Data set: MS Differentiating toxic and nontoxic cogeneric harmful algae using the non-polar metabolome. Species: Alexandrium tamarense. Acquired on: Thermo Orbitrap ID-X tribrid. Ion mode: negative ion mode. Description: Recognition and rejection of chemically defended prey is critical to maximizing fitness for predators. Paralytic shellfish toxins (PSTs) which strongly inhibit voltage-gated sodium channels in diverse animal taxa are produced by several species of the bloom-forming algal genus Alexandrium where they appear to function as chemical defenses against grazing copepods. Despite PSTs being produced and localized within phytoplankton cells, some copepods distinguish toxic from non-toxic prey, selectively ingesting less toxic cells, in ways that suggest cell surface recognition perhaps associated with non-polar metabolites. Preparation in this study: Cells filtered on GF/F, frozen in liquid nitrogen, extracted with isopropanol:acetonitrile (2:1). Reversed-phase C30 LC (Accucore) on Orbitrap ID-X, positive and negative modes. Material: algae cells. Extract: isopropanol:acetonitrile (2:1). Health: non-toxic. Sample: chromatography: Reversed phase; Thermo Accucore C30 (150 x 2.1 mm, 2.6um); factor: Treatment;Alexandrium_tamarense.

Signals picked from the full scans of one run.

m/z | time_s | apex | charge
1336.760 | 704 | 8.0e4 | -
996.823 | 705 | 4.5e5 | 1
826.854 | 705 | 2.4e5 | -
259.002 | 705 | 1.5e5 | -
405.017 | 705 | 1.4e5 | -
1030.817 | 705 | 1.3e5 | -
511.041 | 705 | 1.1e5 | -
1098.804 | 705 | 1.1e5 | -
242.987 | 705 | 1.1e5 | -
194.989 | 705 | 8.9e4 | -
298.996 | 705 | 8.6e4 | -
213.015 | 705 | 8.3e4 | -
1200.785 | 706 | 1.5e5 | 1
276.992 | 706 | 1.2e5 | -
218.989 | 706 | 1.1e5 | -
604.871 | 706 | 1.1e5 | -
929.337 | 706 | 8.7e4 | 2
536.885 | 706 | 8.3e4 | -
1064.810 | 706 | 2.9e5 | -
180.973 | 706 | 2.8e5 | -
758.866 | 706 | 2.6e5 | 2
1132.798 | 706 | 2.3e5 | 1
894.842 | 706 | 2.2e5 | -
690.879 | 706 | 2.0e5 | -
672.859 | 706 | 9.5e4 | -
1268.772 | 706 | 9.4e4 | -
273.017 | 706 | 8.6e4 | -
934.792 | 709 | 8.8e4 | -
594.854 | 709 | 1.0e5 | -
730.829 | 709 | 9.7e4 | -
662.841 | 709 | 9.2e4 | -
866.804 | 709 | 8.6e4 | -
390.892 | 709 | 8.2e4 | -
526.868 | 710 | 1.2e5 | -
458.880 | 710 | 9.1e4 | -
811.464 | 711 | 1.1e5 | -
984.542 | 711 | 9.4e4 | -
254.917 | 711 | 9.9e4 | -
159.975 | 712 | 1.0e5 | -
844.595 | 713 | 3.1e5 | -
975.533 | 713 | 1.1e5 | 1
813.480 | 713 | 9.3e4 | 1
765.483 | 713 | 9.2e4 | 1
174.956 | 716 | 9.9e4 | -
200.859 | 717 | 1.1e5 | -
